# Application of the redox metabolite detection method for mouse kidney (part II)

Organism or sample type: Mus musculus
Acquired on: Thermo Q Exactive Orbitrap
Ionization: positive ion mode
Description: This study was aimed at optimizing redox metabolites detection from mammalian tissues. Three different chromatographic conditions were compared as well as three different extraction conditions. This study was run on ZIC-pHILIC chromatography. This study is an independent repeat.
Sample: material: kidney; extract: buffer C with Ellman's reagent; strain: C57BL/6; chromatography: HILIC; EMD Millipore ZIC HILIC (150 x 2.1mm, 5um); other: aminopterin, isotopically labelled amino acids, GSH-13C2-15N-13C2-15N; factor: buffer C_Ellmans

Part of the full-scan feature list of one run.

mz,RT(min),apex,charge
314.123,10.55,8.5e4,-
251.000,10.55,8.4e4,-
220.999,10.55,8.4e4,-
246.108,10.58,8.7e5,1
261.155,10.58,7.6e5,-
271.105,10.58,6.1e5,-
465.078,10.58,3.9e5,-
182.165,10.58,3.6e5,-
545.987,10.58,3.0e5,-
422.978,10.58,2.6e5,-
284.121,10.58,2.4e5,-
504.172,10.58,2.2e5,-
184.068,10.58,1.8e5,-
347.229,10.58,1.8e5,-
177.958,10.58,1.8e5,-
179.982,10.58,1.5e5,-
687.007,10.58,1.4e5,-
311.163,10.58,1.3e5,-
532.187,10.58,1.3e5,-
276.084,10.58,1.2e5,-
235.169,10.58,1.1e5,-
375.927,10.58,9.9e4,-
567.969,10.58,9.9e4,-
521.065,10.58,9.6e4,-
275.934,10.58,8.6e4,-
468.029,10.58,8.3e4,-
218.984,10.58,8.2e4,-
243.026,10.62,6.5e5,-
402.056,10.62,4.8e5,-
176.961,10.62,4.6e5,-
502.944,10.62,2.3e5,-
145.049,10.62,2.3e5,-
322.113,10.62,1.8e5,-
379.936,10.62,1.5e5,-
543.076,10.62,1.3e5,-
200.032,10.62,1.2e5,-
195.968,10.62,1.0e5,-
422.224,10.62,8.9e4,-
446.178,10.62,8.5e4,-
384.150,10.65,5.7e5,-
212.032,10.65,3.1e5,-
170.021,10.65,2.5e5,-
305.109,10.65,2.5e5,-
299.970,10.65,2.1e5,-
306.095,10.65,1.6e5,-
401.918,10.65,1.2e5,-
278.063,10.65,1.1e5,-
236.222,10.65,8.5e4,-
260.053,10.65,8.3e4,-
335.073,10.69,7.9e5,-
434.142,10.69,7.5e5,1
263.123,10.69,6.1e5,-
283.019,10.69,3.5e5,-
263.052,10.69,2.9e5,-
353.155,10.69,2.0e5,-
314.075,10.69,1.9e5,-
746.218,10.69,1.7e5,-
283.967,10.69,1.7e5,-
473.904,10.69,1.6e5,-
398.043,10.69,1.4e5,-
279.686,10.69,1.3e5,-
225.071,10.69,1.3e5,-
256.927,10.69,1.2e5,-
109.028,10.69,1.2e5,-
277.055,10.69,1.2e5,-
321.952,10.69,1.1e5,-
127.039,10.69,1.0e5,-
476.094,10.69,1.0e5,-
447.347,10.69,1.0e5,-
234.144,10.69,8.8e4,-
772.167,10.69,8.7e4,-
303.118,10.73,2.6e5,-
430.862,10.73,1.6e5,-
308.098,10.73,1.2e5,-
333.176,10.76,6.1e5,-
325.160,10.76,4.8e5,-
290.087,10.76,2.2e5,-
312.116,10.76,2.0e5,-
106.050,10.76,1.9e5,-
653.131,10.76,1.6e5,-
76.039,10.76,1.5e5,-
318.202,10.76,1.3e5,-
267.133,10.76,1.2e5,-
159.149,10.76,1.1e5,-
132.102,10.76,9.0e4,-
171.100,10.76,8.8e4,-
214.180,10.76,8.0e4,-
383.229,10.80,1.3e6,1
348.140,10.80,1.1e6,1
522.203,10.80,7.3e5,1
527.158,10.80,5.5e5,-
279.047,10.80,3.3e5,-
304.150,10.80,3.1e5,-
297.144,10.80,3.1e5,-
261.037,10.80,2.5e5,-
304.186,10.80,2.5e5,-
330.079,10.80,2.5e5,-
325.062,10.80,2.2e5,-
130.086,10.80,1.9e5,-
528.187,10.80,1.8e5,-
257.053,10.80,1.3e5,-
191.139,10.80,1.3e5,-
414.971,10.80,1.3e5,-
279.071,10.80,1.3e5,-
86.060,10.80,1.2e5,-
617.179,10.80,1.1e5,-
398.109,10.80,1.0e5,-
377.112,10.83,4.7e5,-
289.175,10.83,4.6e5,-
360.140,10.83,3.3e5,-
112.050,10.83,2.7e5,-
378.150,10.83,1.6e5,-
325.113,10.83,1.3e5,-
278.994,10.83,9.9e4,-
237.090,10.83,9.3e4,-
397.145,10.83,8.1e4,-
165.087,10.87,1.2e6,-
118.061,10.87,1.1e6,-
233.149,10.87,9.8e5,1
230.095,10.87,9.6e5,-
126.022,10.87,9.0e5,-
166.071,10.87,9.0e5,-
216.063,10.87,8.2e5,-
505.069,10.87,8.1e5,-
219.005,10.87,7.8e5,-
339.139,10.87,7.6e5,-
220.081,10.87,7.5e5,-
237.016,10.87,6.9e5,-
134.045,10.87,6.7e5,-
273.037,10.87,6.5e5,-
378.116,10.87,5.0e5,-
298.096,10.87,4.7e5,-
204.123,10.87,4.5e5,-
292.102,10.87,4.4e5,-
204.044,10.87,4.4e5,-
238.092,10.87,3.9e5,-
948.465,10.87,3.8e5,2
313.029,10.87,3.8e5,-
296.097,10.87,3.8e5,-
278.087,10.87,3.6e5,-
114.066,10.87,3.5e5,-
180.087,10.87,3.2e5,-
252.108,10.87,3.2e5,-
214.091,10.87,3.1e5,-
305.134,10.87,3.1e5,-
177.039,10.87,2.8e5,-
746.301,10.87,2.8e5,-
288.075,10.87,2.6e5,-
160.133,10.87,2.6e5,-
245.113,10.87,2.5e5,-
120.065,10.87,2.4e5,-
84.044,10.87,2.4e5,-
249.108,10.87,2.3e5,-
116.071,10.87,2.2e5,-
234.097,10.87,2.2e5,-
346.041,10.87,2.0e5,-
214.047,10.87,2.0e5,-
90.055,10.87,2.0e5,-
280.092,10.87,1.9e5,-
588.087,10.87,1.8e5,-
235.128,10.87,1.8e5,-
282.118,10.87,1.8e5,-
206.066,10.87,1.8e5,-
233.113,10.87,1.8e5,-
104.102,10.87,1.7e5,-
318.129,10.87,1.7e5,-
176.103,10.87,1.7e5,-
399.081,10.87,1.6e5,-
362.083,10.87,1.6e5,-
336.087,10.87,1.6e5,-
386.146,10.87,1.5e5,-
530.151,10.87,1.4e5,-
274.103,10.87,1.3e5,-
404.214,10.87,1.2e5,-
191.102,10.87,1.2e5,-
125.000,10.87,1.2e5,-
429.040,10.87,1.2e5,-
84.081,10.87,1.1e5,-
189.123,10.87,1.1e5,-
181.071,10.87,9.4e4,-
219.026,10.90,1.1e6,-
226.055,10.90,1.1e6,-
275.171,10.90,8.2e5,-
453.198,10.90,6.6e5,1
308.127,10.90,5.5e5,-
411.074,10.90,5.0e5,-
144.065,10.90,4.1e5,-
279.154,10.90,3.8e5,-
948.215,10.90,3.8e5,2
469.050,10.90,2.3e5,-
814.236,10.90,2.0e5,-
302.070,10.90,1.9e5,-
947.964,10.90,1.9e5,-
359.192,10.90,1.5e5,-
237.028,10.90,1.4e5,-
391.102,10.90,1.0e5,-
746.218,10.92,2.9e5,3
246.985,10.94,1.0e6,-
562.155,10.94,7.2e5,1
226.128,10.94,5.1e5,-
411.114,10.94,3.5e5,-
244.079,10.94,2.8e5,-
303.047,10.94,2.6e5,-
255.101,10.94,2.6e5,-
391.147,10.94,2.4e5,-
234.077,10.94,1.9e5,-
330.166,10.94,1.5e5,-
247.048,10.94,1.5e5,-
301.078,10.94,1.3e5,-
203.043,10.94,1.3e5,-
255.134,10.94,1.2e5,-
368.121,10.98,1.1e6,-
152.071,10.98,5.5e5,-
654.061,10.98,5.1e5,-
257.124,10.98,4.4e5,-
400.146,10.98,4.1e5,-
273.144,10.98,3.9e5,-
315.095,10.98,3.9e5,-
260.044,10.98,3.7e5,-
421.156,10.98,3.1e5,-
261.144,10.98,2.6e5,-
304.161,10.98,2.1e5,-
147.113,10.98,2.1e5,-
308.090,10.98,2.0e5,-
282.144,10.98,1.5e5,-
708.081,10.98,1.3e5,-
434.334,10.98,1.2e5,-
155.107,10.98,1.2e5,-
319.113,10.98,1.2e5,-
139.018,10.98,1.2e5,-
236.222,10.98,9.9e4,-
159.076,10.98,9.4e4,-
589.044,11.01,8.0e5,1
484.116,11.01,7.2e5,1
246.144,11.01,4.8e5,-
529.970,11.01,3.3e5,-
293.134,11.01,2.9e5,-
104.135,11.01,2.9e5,-
567.062,11.01,2.8e5,-
688.894,11.01,2.1e5,-
254.087,11.01,2.1e5,-
611.026,11.01,2.1e5,-
297.108,11.01,1.3e5,-
160.060,11.01,1.3e5,-
426.036,11.01,1.3e5,-
148.133,11.01,1.2e5,-
610.184,11.01,9.8e4,-
617.179,11.01,9.6e4,-
450.208,11.01,9.5e4,-
688.972,11.05,3.0e5,-
191.066,11.05,2.2e5,-
261.180,11.05,1.8e5,-
235.169,11.05,1.5e5,-
746.134,11.05,1.4e5,-
353.134,11.05,1.2e5,-
436.342,11.05,1.2e5,-
746.469,11.08,3.0e5,-
391.182,11.08,2.6e5,-
104.095,11.08,2.1e5,-
734.569,11.08,2.0e5,-
293.170,11.08,1.8e5,-
172.152,11.08,1.7e5,-
279.159,11.08,1.6e5,-
271.140,11.08,1.3e5,-
176.103,11.08,9.1e4,-
104.135,11.12,5.6e5,-
307.150,11.12,3.8e5,-
538.084,11.12,3.4e5,-
288.155,11.12,3.3e5,-
505.085,11.12,2.6e5,-
291.118,11.12,2.4e5,-
90.091,11.12,1.8e5,-
104.118,11.12,1.7e5,-
402.162,11.12,1.7e5,-
265.139,11.12,1.5e5,-
252.107,11.12,1.4e5,-
157.133,11.12,1.2e5,-
231.098,11.12,1.2e5,-
305.181,11.16,6.1e5,-
721.172,11.16,5.9e5,-
715.219,11.16,5.5e5,1
483.182,11.16,4.4e5,1
403.171,11.16,4.4e5,-
262.050,11.16,3.8e5,-
746.384,11.16,3.2e5,-
182.081,11.16,2.8e5,-
442.043,11.16,2.5e5,-
448.167,11.16,2.2e5,-
97.028,11.16,2.0e5,-
402.021,11.16,1.6e5,-
499.132,11.16,1.5e5,-
295.150,11.16,1.4e5,-
385.084,11.16,1.3e5,-
172.116,11.16,1.3e5,-
743.153,11.16,1.2e5,-
151.096,11.16,1.0e5,-
727.123,11.19,9.1e5,1
104.078,11.19,7.2e5,-
347.167,11.19,5.4e5,-
766.064,11.19,4.4e5,-
375.114,11.19,4.0e5,-
749.106,11.19,3.3e5,-
247.165,11.19,2.4e5,-
82.675,11.19,2.2e5,-
364.041,11.19,2.1e5,-
131.118,11.19,1.3e5,-
569.201,11.19,1.3e5,-
315.166,11.19,1.3e5,-
232.129,11.19,1.0e5,-
392.166,11.23,2.8e5,-
622.034,11.23,2.2e5,-
227.115,11.23,1.8e5,-
82.674,11.23,1.6e5,-
140.995,11.26,3.4e5,-
339.059,11.26,3.0e5,-
271.105,11.26,2.0e5,-
251.185,11.26,1.2e5,-
143.107,11.26,1.1e5,-
123.040,11.26,1.0e5,-
106.111,11.30,8.6e5,-
261.037,11.30,8.3e5,-
104.136,11.30,6.8e5,-
104.113,11.30,5.9e5,-
606.132,11.30,5.4e5,-
278.063,11.30,4.7e5,-
225.016,11.30,4.1e5,-
235.129,11.30,3.7e5,-
301.079,11.30,3.7e5,-
283.019,11.30,3.7e5,-
84.044,11.30,3.4e5,-
243.026,11.30,3.4e5,-
127.039,11.30,3.2e5,-
261.155,11.30,3.1e5,-
104.095,11.30,3.0e5,-
401.119,11.30,2.9e5,-
208.982,11.30,2.9e5,-
234.144,11.30,2.4e5,-
449.077,11.30,2.3e5,-
342.091,11.30,2.0e5,-
333.058,11.30,1.8e5,-
207.005,11.30,1.7e5,-
260.076,11.30,1.5e5,-
447.347,11.30,1.5e5,-
104.252,11.30,1.5e5,-
259.140,11.30,1.4e5,-
483.015,11.30,1.3e5,-
204.027,11.30,1.2e5,-
488.191,11.30,1.2e5,-
320.108,11.34,8.7e5,-
104.117,11.34,4.7e5,-
104.115,11.34,3.7e5,-
88.076,11.34,3.3e5,-
352.117,11.34,3.3e5,-
399.224,11.34,3.1e5,-
306.129,11.34,2.4e5,-
429.067,11.34,2.1e5,-
260.196,11.34,1.8e5,-
104.122,11.34,1.5e5,-
291.082,11.34,1.1e5,-
282.111,11.34,1.1e5,-
336.139,11.34,1.0e5,-
189.135,11.34,1.0e5,-
214.180,11.34,1.0e5,-
299.085,11.37,9.5e5,-
385.208,11.37,4.1e5,-
519.170,11.37,3.0e5,-
148.114,11.37,2.8e5,-
310.169,11.37,2.5e5,-
244.071,11.37,2.5e5,-
451.049,11.37,2.2e5,-
243.061,11.37,1.9e5,-
541.152,11.37,1.4e5,-
172.116,11.37,1.3e5,-
157.080,11.37,9.1e4,-
183.078,11.37,8.7e4,-
507.123,11.41,1.0e6,-
689.048,11.41,3.7e5,-
281.029,11.41,2.4e5,-
315.058,11.41,2.4e5,-
370.073,11.41,2.4e5,-
384.093,11.41,2.4e5,-
274.139,11.41,2.1e5,-
104.097,11.41,2.0e5,-
727.207,11.41,1.8e5,-
525.086,11.41,1.5e5,-
139.018,11.41,1.4e5,-
378.998,11.41,1.3e5,-
149.117,11.41,1.2e5,-
145.097,11.44,1.3e6,-
128.071,11.44,7.5e5,-
104.112,11.44,7.3e5,-
746.302,11.44,2.8e5,-
321.051,11.44,2.7e5,-
591.171,11.44,1.4e5,-
434.335,11.44,1.2e5,-
263.087,11.48,8.9e5,-
146.165,11.48,7.1e5,-
332.108,11.48,6.3e5,-
399.144,11.48,4.4e5,-
346.126,11.48,4.2e5,-
